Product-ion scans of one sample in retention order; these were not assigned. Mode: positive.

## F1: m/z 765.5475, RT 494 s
x=100.069 ab=29
x=101.073 ab=2
x=102.085 ab=10
x=117.053 ab=3
x=163.976 ab=2
x=167.949 ab=5
x=185.962 ab=3
x=198.950 ab=3
x=301.195 ab=3
x=327.219 ab=3
x=415.215 ab=3
x=441.237 ab=4
x=480.243 ab=4
x=484.279 ab=2
x=506.254 ab=5
x=507.253 ab=3
x=551.326 ab=3
x=603.538 ab=5
x=607.383 ab=3
x=663.455 ab=5
x=685.437 ab=81
x=686.442 ab=31
x=687.444 ab=4
x=762.428 ab=2
x=762.506 ab=64
x=763.450 ab=3
x=763.513 ab=38
x=765.547 ab=100

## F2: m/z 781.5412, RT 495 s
x=116.067 ab=2
x=116.103 ab=5
x=118.083 ab=7
x=137.019 ab=3
x=181.052 ab=2
x=186.968 ab=3
x=233.152 ab=2
x=234.028 ab=3
x=251.102 ab=3
x=254.963 ab=2
x=380.239 ab=2
x=416.270 ab=3
x=437.215 ab=2
x=491.218 ab=2
x=496.326 ab=5
x=505.337 ab=2
x=513.004 ab=2
x=551.045 ab=2
x=612.418 ab=2
x=623.475 ab=3
x=697.450 ab=3
x=699.464 ab=2
x=701.425 ab=4
x=719.401 ab=2
x=778.455 ab=2
x=779.428 ab=5
x=779.521 ab=25
x=781.541 ab=100

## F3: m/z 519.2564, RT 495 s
x=104.950 ab=3
x=123.077 ab=2
x=132.949 ab=2
x=193.054 ab=2
x=195.075 ab=2
x=197.047 ab=2
x=209.053 ab=3
x=251.079 ab=2
x=253.120 ab=2
x=261.123 ab=2
x=293.028 ab=2
x=337.094 ab=2
x=417.291 ab=2
x=437.193 ab=3
x=444.371 ab=3
x=461.278 ab=2
x=499.347 ab=2
x=517.272 ab=3
x=517.307 ab=3
x=517.369 ab=4
x=517.469 ab=4
x=519.258 ab=100

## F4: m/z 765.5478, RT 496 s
x=100.068 ab=37
x=102.086 ab=17
x=104.952 ab=2
x=124.901 ab=2
x=163.979 ab=3
x=167.949 ab=5
x=185.965 ab=2
x=194.972 ab=2
x=233.158 ab=2
x=255.097 ab=2
x=441.230 ab=3
x=480.243 ab=4
x=495.268 ab=2
x=506.255 ab=4
x=551.321 ab=3
x=552.320 ab=3
x=607.399 ab=2
x=625.525 ab=2
x=626.523 ab=3
x=663.448 ab=3
x=664.453 ab=2
x=685.440 ab=100
x=686.442 ab=33
x=687.443 ab=9
x=688.455 ab=2
x=762.507 ab=47
x=763.518 ab=30
x=765.548 ab=87

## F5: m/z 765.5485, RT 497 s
x=83.037 ab=2
x=100.068 ab=36
x=101.072 ab=4
x=102.085 ab=12
x=103.089 ab=2
x=104.951 ab=2
x=120.926 ab=2
x=163.975 ab=3
x=185.961 ab=2
x=198.947 ab=3
x=301.195 ab=2
x=415.212 ab=2
x=495.263 ab=3
x=506.255 ab=3
x=551.322 ab=5
x=552.328 ab=4
x=607.394 ab=3
x=608.392 ab=3
x=625.521 ab=3
x=663.453 ab=5
x=685.355 ab=2
x=685.439 ab=100
x=686.442 ab=45
x=687.451 ab=9
x=719.467 ab=2
x=762.504 ab=35
x=763.522 ab=17
x=765.547 ab=78

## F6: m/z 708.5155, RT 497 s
x=104.948 ab=5
x=163.976 ab=7
x=167.038 ab=3
x=173.984 ab=4
x=175.001 ab=6
x=186.964 ab=4
x=197.051 ab=4
x=237.086 ab=3
x=337.080 ab=4
x=365.124 ab=7
x=381.186 ab=3
x=439.200 ab=14
x=495.262 ab=53
x=496.269 ab=22
x=551.328 ab=90
x=552.332 ab=21
x=553.331 ab=8
x=571.463 ab=8
x=607.393 ab=100
x=608.396 ab=39
x=609.401 ab=10
x=625.440 ab=6
x=663.458 ab=78
x=664.458 ab=41
x=665.459 ab=8
x=669.446 ab=6
x=705.389 ab=4
x=708.510 ab=4

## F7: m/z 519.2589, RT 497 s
x=104.950 ab=2
x=123.080 ab=4
x=184.861 ab=3
x=186.966 ab=2
x=205.022 ab=2
x=235.111 ab=3
x=247.111 ab=2
x=279.141 ab=2
x=350.154 ab=2
x=353.190 ab=2
x=370.205 ab=2
x=387.183 ab=2
x=395.202 ab=2
x=404.212 ab=2
x=444.379 ab=4
x=445.376 ab=2
x=459.265 ab=2
x=461.321 ab=2
x=517.370 ab=3
x=517.466 ab=7
x=519.259 ab=100

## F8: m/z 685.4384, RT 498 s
x=685.438 ab=100

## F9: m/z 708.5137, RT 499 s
x=163.977 ab=4
x=266.868 ab=2
x=325.142 ab=3
x=383.132 ab=3
x=439.199 ab=9
x=440.197 ab=3
x=441.200 ab=2
x=495.261 ab=63
x=496.268 ab=16
x=497.262 ab=2
x=549.481 ab=4
x=551.326 ab=100
x=552.331 ab=30
x=553.332 ab=6
x=572.467 ab=2
x=607.391 ab=80
x=608.398 ab=39
x=609.397 ab=9
x=625.440 ab=5
x=626.445 ab=2
x=651.463 ab=2
x=663.392 ab=3
x=663.457 ab=69
x=664.459 ab=36
x=665.460 ab=6
x=705.437 ab=2
x=706.393 ab=3
x=708.515 ab=4

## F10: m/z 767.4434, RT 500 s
x=100.069 ab=2
x=102.085 ab=8
x=104.951 ab=2
x=163.975 ab=1
x=685.438 ab=100
x=686.441 ab=48
x=687.444 ab=12
x=688.447 ab=2
x=703.452 ab=1
x=764.511 ab=2
x=765.417 ab=1
x=765.547 ab=32

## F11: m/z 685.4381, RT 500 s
x=685.438 ab=100

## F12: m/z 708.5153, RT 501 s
x=120.927 ab=2
x=163.975 ab=4
x=186.966 ab=3
x=209.056 ab=2
x=335.171 ab=2
x=439.202 ab=6
x=440.201 ab=5
x=495.263 ab=87
x=496.265 ab=24
x=497.271 ab=5
x=549.493 ab=2
x=551.326 ab=100
x=552.331 ab=36
x=553.334 ab=10
x=607.393 ab=93
x=608.396 ab=48
x=609.400 ab=11
x=610.402 ab=3
x=625.429 ab=2
x=626.443 ab=2
x=627.452 ab=2
x=651.465 ab=3
x=663.456 ab=88
x=664.461 ab=45
x=665.469 ab=10
x=669.456 ab=2
x=705.408 ab=2
x=708.516 ab=4

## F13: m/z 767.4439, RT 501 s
x=100.069 ab=2
x=102.084 ab=8
x=104.950 ab=1
x=685.438 ab=100
x=686.442 ab=49
x=687.443 ab=12
x=688.448 ab=2
x=764.528 ab=1
x=765.548 ab=20

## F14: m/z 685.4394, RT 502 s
x=685.439 ab=100

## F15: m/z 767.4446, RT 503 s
x=100.069 ab=1
x=102.085 ab=8
x=104.950 ab=1
x=685.439 ab=100
x=686.443 ab=47
x=687.445 ab=10
x=764.537 ab=2
x=765.547 ab=17

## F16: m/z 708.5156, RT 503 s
x=163.977 ab=2
x=175.007 ab=1
x=209.049 ab=2
x=268.983 ab=1
x=363.162 ab=2
x=383.127 ab=2
x=439.198 ab=15
x=440.209 ab=3
x=495.264 ab=68
x=496.264 ab=25
x=497.271 ab=4
x=549.491 ab=2
x=551.328 ab=100
x=552.329 ab=27
x=553.331 ab=7
x=571.472 ab=3
x=607.393 ab=100
x=608.396 ab=41
x=609.398 ab=11
x=663.458 ab=92
x=664.459 ab=28
x=665.467 ab=10
x=669.447 ab=2
x=687.477 ab=2
x=705.476 ab=2
x=705.559 ab=2
x=706.382 ab=2
x=708.509 ab=5

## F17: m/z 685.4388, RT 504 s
x=685.439 ab=100

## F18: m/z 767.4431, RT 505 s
x=100.068 ab=2
x=102.085 ab=8
x=104.949 ab=1
x=685.438 ab=100
x=686.442 ab=47
x=687.445 ab=11
x=688.451 ab=1
x=703.450 ab=1
x=764.538 ab=3
x=765.546 ab=12

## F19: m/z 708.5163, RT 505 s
x=104.950 ab=1
x=163.977 ab=6
x=209.053 ab=1
x=301.199 ab=1
x=338.098 ab=1
x=439.196 ab=13
x=440.200 ab=3
x=495.263 ab=67
x=496.266 ab=17
x=497.260 ab=2
x=549.485 ab=2
x=551.327 ab=100
x=552.327 ab=40
x=553.338 ab=7
x=571.467 ab=2
x=607.392 ab=93
x=608.392 ab=39
x=609.396 ab=9
x=625.445 ab=1
x=651.474 ab=1
x=663.457 ab=67
x=664.459 ab=28
x=665.462 ab=7
x=669.459 ab=1
x=705.426 ab=2
x=706.386 ab=1
x=706.537 ab=1
x=708.519 ab=4

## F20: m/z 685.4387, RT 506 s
x=685.438 ab=100

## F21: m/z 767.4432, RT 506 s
x=102.085 ab=7
x=104.949 ab=1
x=685.439 ab=100
x=686.441 ab=47
x=687.446 ab=10
x=688.448 ab=2
x=764.538 ab=2
x=765.547 ab=7

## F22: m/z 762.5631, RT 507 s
x=83.039 ab=3
x=100.068 ab=37
x=101.073 ab=2
x=102.085 ab=20
x=103.090 ab=1
x=104.952 ab=1
x=197.053 ab=2
x=495.261 ab=3
x=506.256 ab=1
x=551.330 ab=6
x=552.329 ab=2
x=607.391 ab=7
x=608.390 ab=3
x=663.456 ab=9
x=664.459 ab=3
x=685.438 ab=100
x=686.443 ab=8
x=703.454 ab=1
x=760.497 ab=3

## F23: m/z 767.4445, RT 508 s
x=100.069 ab=1
x=102.085 ab=7
x=104.950 ab=1
x=685.439 ab=100
x=686.443 ab=48
x=687.446 ab=11
x=688.451 ab=2
x=764.539 ab=2
x=765.544 ab=4

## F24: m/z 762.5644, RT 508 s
x=83.039 ab=2
x=100.069 ab=36
x=101.072 ab=3
x=102.084 ab=23
x=104.952 ab=1
x=167.951 ab=1
x=495.260 ab=2
x=496.261 ab=2
x=551.326 ab=5
x=552.334 ab=1
x=607.391 ab=5
x=608.400 ab=3
x=663.453 ab=4
x=664.459 ab=2
x=685.440 ab=100
x=686.442 ab=9
x=703.455 ab=2
x=760.487 ab=3

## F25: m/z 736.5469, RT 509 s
x=74.047 ab=100
x=75.048 ab=7
x=120.926 ab=38
x=138.943 ab=8
x=163.977 ab=67
x=175.007 ab=6
x=181.992 ab=9
x=413.199 ab=10
x=495.261 ab=25
x=496.266 ab=10
x=551.327 ab=37
x=552.332 ab=19
x=575.499 ab=18
x=577.522 ab=32
x=597.481 ab=18
x=598.488 ab=11
x=599.496 ab=31
x=600.499 ab=8
x=607.393 ab=48
x=608.394 ab=10
x=651.460 ab=7
x=663.458 ab=39
x=664.454 ab=12
x=685.429 ab=9
x=695.464 ab=13
x=696.477 ab=11
x=697.479 ab=25
x=734.464 ab=9

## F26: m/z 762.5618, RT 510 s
x=83.039 ab=2
x=100.068 ab=32
x=101.072 ab=2
x=102.084 ab=19
x=103.090 ab=1
x=104.949 ab=1
x=495.263 ab=3
x=551.325 ab=5
x=552.326 ab=2
x=607.392 ab=5
x=608.403 ab=2
x=663.452 ab=6
x=664.458 ab=3
x=685.437 ab=100
x=686.438 ab=8
x=703.460 ab=1
x=760.485 ab=4

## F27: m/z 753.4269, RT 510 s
x=86.047 ab=1
x=88.066 ab=22
x=89.069 ab=2
x=90.045 ab=3
x=163.978 ab=3
x=439.202 ab=2
x=495.264 ab=3
x=551.324 ab=4
x=552.323 ab=2
x=589.484 ab=1
x=607.388 ab=5
x=608.393 ab=2
x=615.491 ab=2
x=663.452 ab=2
x=664.460 ab=3
x=685.438 ab=100
x=686.352 ab=1
x=686.440 ab=44
x=687.445 ab=8
x=703.454 ab=3
x=704.454 ab=1
x=728.499 ab=1
x=751.511 ab=2

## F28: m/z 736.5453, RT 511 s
x=74.047 ab=100
x=75.050 ab=12
x=120.926 ab=34
x=163.976 ab=81
x=181.992 ab=17
x=413.197 ab=7
x=439.198 ab=7
x=495.255 ab=16
x=496.255 ab=8
x=551.322 ab=42
x=552.332 ab=11
x=553.326 ab=6
x=575.499 ab=30
x=577.518 ab=41
x=590.490 ab=6
x=597.483 ab=25
x=598.491 ab=8
x=599.500 ab=34
x=600.501 ab=8
x=607.390 ab=52
x=608.384 ab=9
x=663.449 ab=24
x=664.454 ab=10
x=695.466 ab=9
x=696.467 ab=6
x=697.482 ab=19
x=698.497 ab=6
x=734.483 ab=13

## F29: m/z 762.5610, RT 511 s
x=83.038 ab=3
x=100.068 ab=50
x=101.072 ab=4
x=102.084 ab=30
x=103.088 ab=2
x=197.054 ab=1
x=327.214 ab=1
x=495.264 ab=4
x=496.263 ab=1
x=497.266 ab=1
x=551.328 ab=6
x=552.331 ab=3
x=607.391 ab=11
x=608.396 ab=4
x=663.455 ab=9
x=664.457 ab=5
x=685.437 ab=100
x=686.439 ab=9
x=703.451 ab=1
x=760.492 ab=4

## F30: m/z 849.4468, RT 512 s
x=104.949 ab=4
x=186.967 ab=5
x=191.004 ab=1
x=685.436 ab=100
x=686.441 ab=42
x=687.444 ab=11
x=688.442 ab=2
x=764.523 ab=1
x=765.550 ab=2

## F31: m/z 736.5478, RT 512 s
x=72.029 ab=9
x=74.046 ab=88
x=95.040 ab=5
x=120.927 ab=27
x=163.977 ab=100
x=181.053 ab=6
x=413.198 ab=7
x=441.235 ab=8
x=495.260 ab=13
x=496.258 ab=6
x=551.323 ab=26
x=552.326 ab=9
x=575.497 ab=18
x=576.501 ab=6
x=577.519 ab=35
x=578.519 ab=11
x=597.481 ab=15
x=599.499 ab=27
x=600.508 ab=9
x=607.386 ab=42
x=608.392 ab=12
x=655.531 ab=8
x=663.453 ab=17
x=664.461 ab=11
x=665.461 ab=6
x=695.463 ab=15
x=697.476 ab=22
x=734.470 ab=28

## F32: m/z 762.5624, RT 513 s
x=83.038 ab=5
x=100.069 ab=61
x=101.071 ab=4
x=102.085 ab=22
x=103.086 ab=1
x=104.951 ab=1
x=117.053 ab=1
x=167.950 ab=2
x=185.959 ab=3
x=198.949 ab=1
x=272.087 ab=1
x=327.216 ab=1
x=441.239 ab=1
x=495.264 ab=4
x=496.270 ab=2
x=551.326 ab=9
x=552.336 ab=3
x=607.392 ab=11
x=608.398 ab=6
x=663.453 ab=9
x=664.460 ab=5
x=665.469 ab=1
x=685.439 ab=100
x=686.439 ab=10
x=703.454 ab=1
x=760.494 ab=4

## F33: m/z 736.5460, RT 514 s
x=72.030 ab=10
x=74.047 ab=100
x=120.926 ab=16
x=123.079 ab=7
x=138.944 ab=8
x=163.976 ab=99
x=247.222 ab=6
x=413.192 ab=8
x=441.227 ab=8
x=495.257 ab=28
x=496.265 ab=10
x=551.323 ab=16
x=575.506 ab=16
x=577.517 ab=28
x=578.513 ab=8
x=597.484 ab=18
x=598.486 ab=12
x=599.502 ab=29
x=600.496 ab=9
x=607.391 ab=32
x=608.396 ab=20
x=609.394 ab=7
x=663.461 ab=17
x=664.465 ab=26
x=685.435 ab=9
x=695.464 ab=19
x=697.477 ab=18
x=734.472 ab=10

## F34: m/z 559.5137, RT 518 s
x=181.054 ab=1
x=186.971 ab=1
x=195.071 ab=1
x=217.058 ab=1
x=235.114 ab=1
x=277.089 ab=1
x=287.126 ab=1
x=380.265 ab=1
x=427.216 ab=1
x=489.424 ab=1
x=519.268 ab=1
x=557.275 ab=1
x=557.344 ab=1
x=557.429 ab=2
x=557.494 ab=1
x=559.515 ab=100

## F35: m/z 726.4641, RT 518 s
x=685.436 ab=100
x=686.440 ab=48
x=687.442 ab=11
x=688.445 ab=1
x=703.447 ab=1

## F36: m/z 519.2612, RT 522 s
x=62.930 ab=2
x=81.023 ab=2
x=104.948 ab=2
x=123.078 ab=5
x=161.991 ab=2
x=179.038 ab=2
x=181.058 ab=3
x=251.072 ab=2
x=267.105 ab=2
x=275.110 ab=2
x=293.122 ab=2
x=319.176 ab=2
x=329.142 ab=2
x=417.284 ab=2
x=437.187 ab=3
x=439.258 ab=2
x=444.377 ab=4
x=446.390 ab=4
x=447.396 ab=3
x=517.284 ab=2
x=517.376 ab=6
x=517.471 ab=5
x=519.259 ab=100

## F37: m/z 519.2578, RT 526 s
x=107.926 ab=2
x=123.004 ab=5
x=123.078 ab=6
x=144.990 ab=2
x=165.061 ab=2
x=176.035 ab=2
x=181.054 ab=5
x=237.081 ab=2
x=255.100 ab=2
x=270.301 ab=2
x=295.099 ab=2
x=359.146 ab=3
x=367.160 ab=2
x=387.191 ab=3
x=444.385 ab=3
x=446.392 ab=3
x=517.241 ab=3
x=517.317 ab=4
x=517.374 ab=5
x=517.458 ab=5
x=519.258 ab=100

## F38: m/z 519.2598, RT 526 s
x=104.948 ab=2
x=123.080 ab=8
x=178.061 ab=3
x=179.074 ab=2
x=183.034 ab=2
x=184.857 ab=2
x=189.021 ab=2
x=191.003 ab=3
x=193.051 ab=2
x=209.056 ab=2
x=295.138 ab=3
x=309.115 ab=2
x=321.161 ab=2
x=444.381 ab=3
x=446.387 ab=2
x=517.324 ab=3
x=517.387 ab=3
x=517.473 ab=4
x=519.259 ab=100

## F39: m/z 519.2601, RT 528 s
x=81.022 ab=3
x=123.078 ab=2
x=337.090 ab=3
x=345.146 ab=2
x=351.163 ab=2
x=380.339 ab=2
x=382.193 ab=2
x=437.200 ab=2
x=444.374 ab=2
x=445.370 ab=3
x=446.389 ab=3
x=461.351 ab=3
x=516.347 ab=2
x=517.312 ab=3
x=517.373 ab=6
x=517.469 ab=4
x=519.258 ab=100

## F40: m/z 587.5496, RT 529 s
x=100.068 ab=6
x=132.953 ab=3
x=153.021 ab=3
x=175.005 ab=5
x=179.040 ab=3
x=181.053 ab=4
x=195.073 ab=3
x=196.965 ab=3
x=253.125 ab=5
x=255.102 ab=3
x=281.119 ab=3
x=339.132 ab=4
x=341.142 ab=3
x=403.198 ab=3
x=421.008 ab=3
x=499.302 ab=3
x=519.258 ab=5
x=520.263 ab=3
x=527.316 ab=3
x=561.917 ab=3
x=565.913 ab=3
x=579.928 ab=3
x=580.932 ab=6
x=585.338 ab=3
x=585.447 ab=4
x=585.527 ab=9
x=587.549 ab=100

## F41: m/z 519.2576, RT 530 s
x=123.000 ab=2
x=123.077 ab=4
x=175.003 ab=4
x=177.058 ab=3
x=184.857 ab=2
x=209.054 ab=2
x=215.113 ab=2
x=249.128 ab=2
x=250.985 ab=2
x=311.182 ab=2
x=437.186 ab=2
x=444.375 ab=2
x=459.235 ab=2
x=459.271 ab=3
x=459.337 ab=2
x=516.435 ab=2
x=517.258 ab=2
x=517.366 ab=8
x=517.471 ab=5
x=519.258 ab=100

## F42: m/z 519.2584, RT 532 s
x=123.004 ab=3
x=123.078 ab=5
x=162.019 ab=2
x=181.057 ab=2
x=193.056 ab=2
x=221.090 ab=2
x=235.105 ab=4
x=306.196 ab=2
x=335.078 ab=2
x=347.121 ab=2
x=349.153 ab=2
x=363.197 ab=2
x=437.174 ab=2
x=444.373 ab=6
x=446.375 ab=2
x=459.213 ab=2
x=461.196 ab=2
x=461.247 ab=2
x=517.332 ab=3
x=517.381 ab=5
x=517.468 ab=4
x=519.258 ab=100

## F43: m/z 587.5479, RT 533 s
x=104.950 ab=5
x=132.951 ab=5
x=137.019 ab=3
x=140.032 ab=3
x=162.965 ab=3
x=175.003 ab=5
x=211.068 ab=3
x=237.085 ab=5
x=255.099 ab=3
x=261.128 ab=3
x=268.111 ab=3
x=293.122 ab=4
x=297.083 ab=3
x=318.902 ab=3
x=519.255 ab=4
x=520.261 ab=4
x=529.383 ab=3
x=579.931 ab=5
x=585.331 ab=3
x=585.532 ab=15
x=587.549 ab=100

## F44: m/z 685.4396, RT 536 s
x=685.439 ab=100

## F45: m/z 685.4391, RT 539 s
x=685.439 ab=100

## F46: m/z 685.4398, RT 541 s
x=685.440 ab=100

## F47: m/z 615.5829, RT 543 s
x=123.001 ab=3
x=137.022 ab=3
x=173.044 ab=1
x=179.038 ab=2
x=181.052 ab=2
x=195.074 ab=2
x=221.089 ab=1
x=237.088 ab=2
x=293.161 ab=2
x=337.181 ab=2
x=393.244 ab=1
x=559.529 ab=3
x=560.519 ab=2
x=612.920 ab=2
x=613.349 ab=2
x=613.530 ab=3
x=615.581 ab=100

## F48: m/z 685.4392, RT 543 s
x=519.255 ab=1
x=685.439 ab=100

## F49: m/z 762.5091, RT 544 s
x=100.069 ab=25
x=102.084 ab=8
x=103.089 ab=2
x=104.949 ab=3
x=167.949 ab=13
x=185.962 ab=10
x=198.948 ab=4
x=301.201 ab=3
x=327.211 ab=4
x=413.198 ab=4
x=441.229 ab=7
x=442.238 ab=3
x=478.230 ab=3
x=480.245 ab=4
x=506.255 ab=9
x=507.265 ab=4
x=519.269 ab=3
x=551.323 ab=2
x=607.392 ab=5
x=625.531 ab=4
x=663.453 ab=5
x=664.457 ab=3
x=685.438 ab=35
x=686.440 ab=3
x=719.463 ab=3
x=723.498 ab=2
x=760.492 ab=40
x=762.506 ab=100

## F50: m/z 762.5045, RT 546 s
x=100.069 ab=14
x=102.084 ab=6
x=163.981 ab=3
x=167.951 ab=8
x=185.963 ab=6
x=186.965 ab=3
x=198.949 ab=2
x=301.198 ab=3
x=327.214 ab=8
x=415.214 ab=3
x=437.186 ab=2
x=441.228 ab=4
x=478.221 ab=3
x=480.243 ab=3
x=506.256 ab=4
x=519.258 ab=2
x=603.535 ab=4
x=607.401 ab=2
x=619.435 ab=2
x=663.456 ab=4
x=664.459 ab=2
x=685.440 ab=16
x=686.444 ab=3
x=719.453 ab=3
x=720.459 ab=2
x=723.499 ab=2
x=760.489 ab=37
x=762.507 ab=100

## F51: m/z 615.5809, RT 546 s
x=104.949 ab=1
x=175.003 ab=1
x=181.053 ab=1
x=186.969 ab=2
x=189.019 ab=1
x=195.073 ab=1
x=239.062 ab=1
x=254.970 ab=1
x=255.096 ab=2
x=323.936 ab=1
x=337.082 ab=1
x=383.210 ab=1
x=453.235 ab=1
x=559.521 ab=1
x=613.334 ab=4
x=613.451 ab=1
x=613.563 ab=2
x=615.579 ab=100

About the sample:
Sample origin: Photobacterium galatheae
Instrument: impact HD
Study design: Four DSMZ bacterial strains were cultured in four DSMZ media at two temperatures and extracted with methanol or water by C18 SPE. The exometabolome was profiled by LC-MS/MS to validate the predicted ngercheumicin nonribosomal peptide cluster of Photobacterium galatheae.
Sample: medium: DSMZ medium 535; setting: growth temperature 30 C; strain: DSM 100496; extract: water
Study: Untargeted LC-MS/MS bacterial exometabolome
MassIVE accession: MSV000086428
